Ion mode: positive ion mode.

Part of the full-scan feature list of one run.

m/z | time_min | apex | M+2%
758.442 | 11.99 | 7.5e1 | -
678.380 | 12.00 | 6.0e1 | -
834.457 | 12.01 | 1.3e2 | -
759.438 | 12.01 | 9.8e1 | -
616.410 | 12.01 | 7.2e1 | -
557.372 | 12.02 | 8.2e1 | -
797.429 | 12.02 | 6.6e1 | -
859.503 | 12.02 | 6.4e1 | -
657.281 | 12.02 | 6.4e1 | -
728.291 | 12.02 | 5.4e1 | -
689.272 | 12.02 | 2.0e2 | -
759.447 | 12.02 | 9.1e1 | -
842.502 | 12.03 | 1.2e2 | -
793.436 | 12.03 | 1.0e2 | -
641.426 | 12.03 | 8.3e1 | -
821.446 | 12.03 | 6.5e1 | -
735.412 | 12.03 | 6.3e1 | -
629.392 | 12.04 | 1.0e2 | -
687.271 | 12.04 | 9.6e1 | -
758.431 | 12.04 | 9.0e1 | -
856.518 | 12.04 | 8.6e1 | -
573.368 | 12.04 | 6.3e1 | -
717.408 | 12.05 | 1.3e2 | -
619.332 | 12.05 | 8.7e1 | -
770.461 | 12.05 | 7.8e1 | -
791.426 | 12.06 | 1.9e2 | -
475.296 | 12.06 | 1.7e2 | -
522.239 | 12.06 | 1.1e2 | -
637.349 | 12.06 | 1.0e2 | -
815.444 | 12.06 | 9.9e1 | -
555.360 | 12.06 | 7.8e1 | -
703.280 | 12.06 | 7.4e1 | -
810.467 | 12.06 | 6.0e1 | -
649.387 | 12.06 | 5.4e1 | -
847.440 | 12.07 | 1.8e2 | -
865.416 | 12.07 | 1.7e2 | -
773.424 | 12.07 | 1.2e2 | -
753.288 | 12.07 | 6.2e1 | -
735.423 | 12.07 | 6.1e1 | -
823.417 | 12.07 | 5.5e1 | -
845.489 | 12.08 | 1.9e2 | -
828.496 | 12.08 | 1.6e2 | -
659.379 | 12.08 | 1.1e2 | -
396.165 | 12.08 | 7.7e1 | -
854.486 | 12.08 | 6.4e1 | -
395.236 | 12.08 | 5.4e1 | -
840.445 | 12.08 | 8.7e1 | -
872.515 | 12.08 | 8.2e1 | -
777.434 | 12.08 | 7.8e1 | -
539.270 | 12.08 | 6.0e1 | -
516.332 | 12.08 | 5.8e1 | -
858.505 | 12.09 | 1.4e2 | -
829.476 | 12.09 | 1.4e2 | -
867.408 | 12.09 | 1.2e2 | -
832.439 | 12.09 | 1.1e2 | -
629.399 | 12.09 | 1.1e2 | 88
758.445 | 12.09 | 9.1e1 | -
647.387 | 12.09 | 8.0e1 | -
817.461 | 12.09 | 7.9e1 | -
769.316 | 12.09 | 7.4e1 | -
611.384 | 12.09 | 7.3e1 | -
763.383 | 12.09 | 6.9e1 | -
826.475 | 12.09 | 6.7e1 | -
888.516 | 12.09 | 6.2e1 | -
434.187 | 12.09 | 5.8e1 | -
615.407 | 12.10 | 1.4e2 | -
677.381 | 12.10 | 1.4e2 | -
846.466 | 12.10 | 1.2e2 | -
497.327 | 12.10 | 9.2e1 | -
839.416 | 12.10 | 7.4e1 | -
675.371 | 12.10 | 6.8e1 | -
816.442 | 12.10 | 5.6e1 | -
927.472 | 12.11 | 5.7e1 | -
501.329 | 12.12 | 1.2e2 | -
533.340 | 12.12 | 1.1e2 | -
693.372 | 12.12 | 8.6e1 | -
529.361 | 12.12 | 7.9e1 | -
543.346 | 12.12 | 6.3e1 | -
425.183 | 12.13 | 1.3e2 | -
523.241 | 12.13 | 7.8e1 | -
461.315 | 12.13 | 7.4e1 | -
489.335 | 12.13 | 6.7e1 | -
469.273 | 12.13 | 6.0e1 | -
665.375 | 12.13 | 5.6e1 | -
719.242 | 12.13 | 1.0e2 | -
832.430 | 12.13 | 1.0e2 | -
616.404 | 12.13 | 8.3e1 | -
522.741 | 12.13 | 7.0e1 | -
869.401 | 12.13 | 6.8e1 | -
435.194 | 12.13 | 6.5e1 | -
511.244 | 12.13 | 6.4e1 | -
690.240 | 12.14 | 1.7e2 | -
600.418 | 12.14 | 7.5e1 | -
633.399 | 12.14 | 6.2e1 | -
623.402 | 12.14 | 6.1e1 | -
852.447 | 12.14 | 6.1e1 | -
641.252 | 12.15 | 1.2e2 | -
677.222 | 12.15 | 1.0e2 | -
793.457 | 12.15 | 1.0e2 | -
708.215 | 12.15 | 8.4e1 | -
853.425 | 12.15 | 7.9e1 | -
101.070 | 12.15 | 7.1e1 | -
797.422 | 12.15 | 5.9e1 | -
665.387 | 12.15 | 5.5e1 | -
687.257 | 12.16 | 1.8e2 | -
703.253 | 12.16 | 1.5e2 | 97
670.252 | 12.16 | 6.3e1 | -
702.256 | 12.16 | 6.3e1 | -
520.219 | 12.16 | 5.7e1 | -
691.225 | 12.17 | 1.8e2 | 38
757.436 | 12.17 | 1.7e2 | -
660.222 | 12.17 | 1.1e2 | -
717.411 | 12.17 | 1.1e2 | -
709.237 | 12.17 | 9.0e1 | -
642.237 | 12.17 | 8.3e1 | -
645.398 | 12.17 | 7.4e1 | -
409.261 | 12.17 | 7.1e1 | -
699.258 | 12.17 | 6.5e1 | -
837.434 | 12.17 | 6.2e1 | -
721.228 | 12.18 | 1.9e2 | -
676.223 | 12.18 | 1.9e2 | -
637.257 | 12.18 | 1.8e2 | -
692.219 | 12.18 | 9.5e1 | -
872.513 | 12.18 | 6.2e1 | -
616.414 | 12.19 | 9.7e1 | -
829.484 | 12.19 | 8.7e1 | -
686.240 | 12.19 | 8.6e1 | -
893.452 | 12.19 | 6.2e1 | -
669.251 | 12.19 | 1.4e2 | -
848.454 | 12.19 | 1.0e2 | -
653.252 | 12.19 | 8.0e1 | -
839.417 | 12.19 | 7.9e1 | -
840.434 | 12.19 | 7.7e1 | -
599.415 | 12.20 | 1.6e2 | -
709.222 | 12.20 | 8.0e1 | -
428.198 | 12.20 | 7.4e1 | -
427.702 | 12.20 | 6.8e1 | -
763.385 | 12.20 | 5.9e1 | -
638.268 | 12.21 | 1.2e2 | -
629.393 | 12.21 | 1.1e2 | -
819.473 | 12.21 | 7.7e1 | -
543.350 | 12.21 | 5.7e1 | -
852.428 | 12.21 | 5.6e1 | -
717.235 | 12.21 | 5.6e1 | -
836.455 | 12.21 | 5.5e1 | -
641.261 | 12.22 | 9.9e1 | -
454.284 | 12.23 | 1.6e2 | -
600.427 | 12.23 | 7.1e1 | -
469.270 | 12.23 | 6.2e1 | -
507.326 | 12.23 | 5.4e1 | -
791.428 | 12.24 | 1.5e2 | -
858.506 | 12.24 | 1.1e2 | -
693.376 | 12.24 | 9.2e1 | -
708.240 | 12.24 | 8.2e1 | -
497.333 | 12.24 | 8.1e1 | -
385.148 | 12.24 | 7.2e1 | -
426.184 | 12.24 | 7.2e1 | -
810.434 | 12.24 | 6.7e1 | -
693.239 | 12.24 | 5.7e1 | -
614.404 | 12.24 | 1.7e2 | -
815.435 | 12.24 | 8.1e1 | -
581.400 | 12.24 | 7.9e1 | -
663.372 | 12.24 | 7.6e1 | -
866.411 | 12.24 | 7.1e1 | -
383.249 | 12.24 | 7.1e1 | -
829.505 | 12.24 | 6.1e1 | -
456.183 | 12.24 | 5.6e1 | -
728.266 | 12.24 | 5.6e1 | -
522.344 | 12.25 | 9.7e1 | -
441.194 | 12.26 | 7.8e1 | -
872.526 | 12.26 | 6.7e1 | -
600.419 | 12.26 | 6.6e1 | -
633.392 | 12.26 | 6.3e1 | -
646.431 | 12.26 | 6.3e1 | -
367.132 | 12.26 | 5.4e1 | -
791.439 | 12.27 | 1.4e2 | -
859.484 | 12.27 | 8.0e1 | -
793.439 | 12.27 | 7.3e1 | -
647.398 | 12.27 | 6.8e1 | -
708.217 | 12.27 | 6.7e1 | -
573.372 | 12.27 | 5.5e1 | -
798.451 | 12.27 | 5.4e1 | -
427.200 | 12.28 | 1.3e2 | -
706.262 | 12.28 | 8.0e1 | -
675.379 | 12.28 | 7.6e1 | -
843.502 | 12.28 | 6.7e1 | -
642.245 | 12.28 | 5.9e1 | -
773.429 | 12.29 | 1.2e2 | -
555.357 | 12.29 | 9.2e1 | -
709.221 | 12.29 | 7.9e1 | -
277.175 | 12.29 | 6.9e1 | -
869.404 | 12.29 | 6.8e1 | -
817.444 | 12.29 | 6.0e1 | -
539.275 | 12.29 | 5.4e1 | -
531.327 | 12.30 | 1.1e2 | -
616.407 | 12.30 | 8.3e1 | -
789.435 | 12.30 | 9.4e1 | -
854.435 | 12.30 | 7.7e1 | -
397.369 | 12.30 | 6.4e1 | -
688.260 | 12.31 | 8.0e1 | -
442.198 | 12.31 | 6.6e1 | -
826.482 | 12.31 | 6.4e1 | -
704.255 | 12.32 | 6.8e1 | -
838.430 | 12.32 | 6.1e1 | -
383.245 | 12.32 | 5.8e1 | -
596.396 | 12.32 | 5.4e1 | -
627.436 | 12.33 | 1.1e2 | -
793.448 | 12.34 | 8.6e1 | -
539.354 | 12.34 | 6.0e1 | -
701.247 | 12.35 | 7.2e1 | -
881.408 | 12.35 | 6.7e1 | -
646.412 | 12.35 | 6.0e1 | -
737.267 | 12.35 | 5.5e1 | -
935.355 | 12.35 | 7.8e1 | -
647.409 | 12.35 | 5.4e1 | -
279.152 | 12.36 | 9.3e1 | -
276.047 | 12.36 | 8.1e1 | -
685.250 | 12.36 | 6.4e1 | -
384.145 | 12.36 | 5.5e1 | -
581.407 | 12.36 | 5.4e1 | -
138.977 | 12.37 | 1.2e2 | -
728.275 | 12.37 | 5.9e1 | -
177.051 | 12.38 | 7.5e1 | -
205.083 | 12.38 | 5.8e1 | -
728.285 | 12.38 | 5.6e1 | -
442.197 | 12.39 | 7.9e1 | -
883.401 | 12.39 | 6.2e1 | -
633.404 | 12.39 | 5.5e1 | -
936.357 | 12.39 | 5.5e1 | -
441.196 | 12.40 | 1.5e2 | -
631.403 | 12.40 | 1.1e2 | -
845.478 | 12.40 | 1.0e2 | -
758.437 | 12.40 | 8.9e1 | -
605.357 | 12.40 | 6.4e1 | -
705.260 | 12.41 | 1.6e2 | -
533.334 | 12.41 | 1.1e2 | -
692.230 | 12.41 | 6.5e1 | -
655.265 | 12.41 | 2.0e2 | -
671.260 | 12.41 | 1.9e2 | -
721.233 | 12.41 | 1.4e2 | -
773.440 | 12.41 | 9.6e1 | -
759.450 | 12.41 | 7.9e1 | -
516.332 | 12.41 | 6.7e1 | -
597.401 | 12.42 | 1.6e2 | -
690.255 | 12.42 | 1.4e2 | -
656.270 | 12.42 | 1.4e2 | -
688.250 | 12.42 | 7.6e1 | -
441.697 | 12.42 | 7.3e1 | -
243.877 | 12.42 | 7.3e1 | -
686.259 | 12.42 | 5.7e1 | -
645.421 | 12.43 | 1.2e2 | -
723.242 | 12.43 | 1.0e2 | -
531.333 | 12.43 | 9.3e1 | -
642.258 | 12.43 | 8.2e1 | -
792.432 | 12.43 | 6.2e1 | -
675.363 | 12.43 | 5.9e1 | -
816.435 | 12.44 | 7.3e1 | -
285.166 | 12.44 | 6.9e1 | -
383.250 | 12.44 | 6.8e1 | -
276.050 | 12.44 | 6.6e1 | -
776.447 | 12.45 | 1.2e2 | -
717.403 | 12.45 | 9.1e1 | -
677.218 | 12.45 | 7.9e1 | -
706.260 | 12.45 | 7.8e1 | -
186.978 | 12.45 | 5.9e1 | -
831.425 | 12.46 | 1.7e2 | -
595.387 | 12.46 | 1.3e2 | -
140.992 | 12.46 | 8.1e1 | -
685.248 | 12.46 | 7.3e1 | -
516.325 | 12.46 | 6.7e1 | -
774.437 | 12.46 | 5.7e1 | -
660.221 | 12.46 | 8.2e1 | -
879.421 | 12.46 | 5.9e1 | -
633.409 | 12.47 | 6.6e1 | -
641.273 | 12.48 | 1.5e2 | -
699.256 | 12.48 | 5.5e1 | -
722.236 | 12.49 | 7.4e1 | -
704.246 | 12.49 | 5.6e1 | -
793.455 | 12.49 | 5.6e1 | -
709.223 | 12.50 | 6.8e1 | -
424.176 | 12.50 | 5.8e1 | -
687.257 | 12.51 | 1.3e2 | -
719.247 | 12.51 | 7.9e1 | -
691.229 | 12.52 | 1.6e2 | -
140.984 | 12.52 | 8.7e1 | -
504.223 | 12.52 | 6.6e1 | -
707.237 | 12.52 | 1.6e2 | -
531.328 | 12.52 | 1.0e2 | -
877.462 | 12.52 | 6.6e1 | -
830.473 | 12.52 | 5.7e1 | -
503.222 | 12.53 | 1.2e2 | -
660.223 | 12.53 | 9.7e1 | -
501.324 | 12.53 | 7.7e1 | -
442.191 | 12.53 | 7.5e1 | -
1007.541 | 12.53 | 5.9e1 | -
670.251 | 12.53 | 5.5e1 | -
850.435 | 12.54 | 1.2e2 | -
409.260 | 12.54 | 7.4e1 | -
693.224 | 12.54 | 5.7e1 | -
792.451 | 12.54 | 5.4e1 | -
770.472 | 12.55 | 9.9e1 | -
935.367 | 12.55 | 9.1e1 | -
872.513 | 12.55 | 8.2e1 | -
642.257 | 12.55 | 7.6e1 | -
950.530 | 12.55 | 7.0e1 | -
463.191 | 12.55 | 7.0e1 | -
480.191 | 12.55 | 5.6e1 | -
923.445 | 12.55 | 5.5e1 | -
819.450 | 12.55 | 5.5e1 | -
625.434 | 12.56 | 1.7e2 | -
691.229 | 12.56 | 1.2e2 | -
690.237 | 12.56 | 1.2e2 | -
965.530 | 12.56 | 1.1e2 | -
521.725 | 12.56 | 8.1e1 | -
929.500 | 12.56 | 7.5e1 | -
827.473 | 12.56 | 7.2e1 | -
835.455 | 12.56 | 7.0e1 | -
804.487 | 12.56 | 6.2e1 | -
1018.580 | 12.57 | 2.1e2 | -
511.222 | 12.57 | 1.9e2 | -
471.189 | 12.57 | 1.8e2 | -
867.451 | 12.57 | 1.5e2 | -
832.437 | 12.57 | 1.2e2 | -
881.411 | 12.57 | 8.3e1 | -
1020.560 | 12.57 | 7.4e1 | -
607.426 | 12.57 | 7.4e1 | -
852.443 | 12.57 | 7.2e1 | -
909.450 | 12.57 | 5.6e1 | -
947.514 | 12.57 | 1.5e2 | -
527.361 | 12.57 | 1.5e2 | -
863.454 | 12.57 | 1.4e2 | -
932.497 | 12.57 | 1.1e2 | -
949.525 | 12.57 | 1.1e2 | -
609.434 | 12.57 | 7.9e1 | -
875.431 | 12.57 | 7.1e1 | -
642.428 | 12.57 | 7.1e1 | -
907.459 | 12.57 | 6.2e1 | -
643.425 | 12.57 | 6.2e1 | -
520.224 | 12.58 | 2.3e2 | -
1023.532 | 12.58 | 2.0e2 | 29
769.472 | 12.58 | 1.5e2 | -
512.223 | 12.58 | 1.4e2 | -
863.461 | 12.58 | 1.3e2 | -
472.187 | 12.58 | 1.0e2 | -
279.152 | 12.58 | 9.6e1 | -
879.437 | 12.58 | 9.1e1 | -
615.409 | 12.58 | 9.0e1 | -
561.368 | 12.58 | 8.0e1 | -
688.400 | 12.58 | 6.9e1 | -
617.405 | 12.58 | 6.2e1 | -
797.435 | 12.58 | 5.8e1 | -
799.452 | 12.58 | 5.7e1 | -
205.080 | 12.58 | 5.7e1 | -
663.372 | 12.58 | 5.4e1 | -
285.162 | 12.58 | 5.4e1 | -
521.225 | 12.59 | 1.6e2 | -
931.513 | 12.59 | 1.1e2 | -
858.506 | 12.59 | 9.2e1 | -
804.475 | 12.59 | 7.6e1 | -
479.191 | 12.60 | 6.4e1 | -
529.227 | 12.60 | 6.0e1 | -
723.271 | 12.60 | 5.7e1 | -
846.459 | 12.61 | 7.3e1 | -
860.477 | 12.61 | 6.3e1 | -
561.362 | 12.62 | 7.6e1 | -
883.415 | 12.62 | 6.6e1 | -
480.195 | 12.62 | 5.9e1 | -
840.492 | 12.63 | 6.3e1 | -
463.293 | 12.63 | 6.3e1 | -
866.426 | 12.63 | 5.7e1 | -
675.394 | 12.63 | 5.6e1 | -
882.431 | 12.63 | 5.6e1 | -
932.503 | 12.63 | 8.3e1 | -
513.343 | 12.64 | 6.6e1 | -
809.442 | 12.64 | 5.6e1 | -
871.535 | 12.64 | 5.3e1 | -
842.504 | 12.65 | 1.4e2 | -
615.408 | 12.65 | 9.7e1 | -
531.335 | 12.65 | 9.7e1 | -
617.413 | 12.65 | 6.3e1 | -
686.283 | 12.65 | 5.4e1 | -
789.437 | 12.66 | 1.1e2 | -
776.443 | 12.66 | 6.5e1 | -
726.430 | 12.67 | 1.4e2 | -
865.419 | 12.67 | 8.1e1 | -
427.197 | 12.67 | 6.8e1 | -
140.994 | 12.67 | 6.0e1 | -
933.503 | 12.67 | 5.6e1 | -
848.463 | 12.68 | 1.4e2 | -
383.155 | 12.68 | 1.3e2 | -
845.463 | 12.68 | 1.1e2 | -
478.197 | 12.68 | 1.0e2 | -
873.516 | 12.68 | 9.9e1 | -
479.197 | 12.68 | 6.7e1 | -
530.343 | 12.68 | 1.2e2 | -
878.477 | 12.68 | 9.0e1 | -
802.447 | 12.68 | 7.0e1 | -
433.188 | 12.68 | 6.9e1 | -
899.423 | 12.68 | 6.4e1 | -
874.409 | 12.68 | 5.9e1 | -
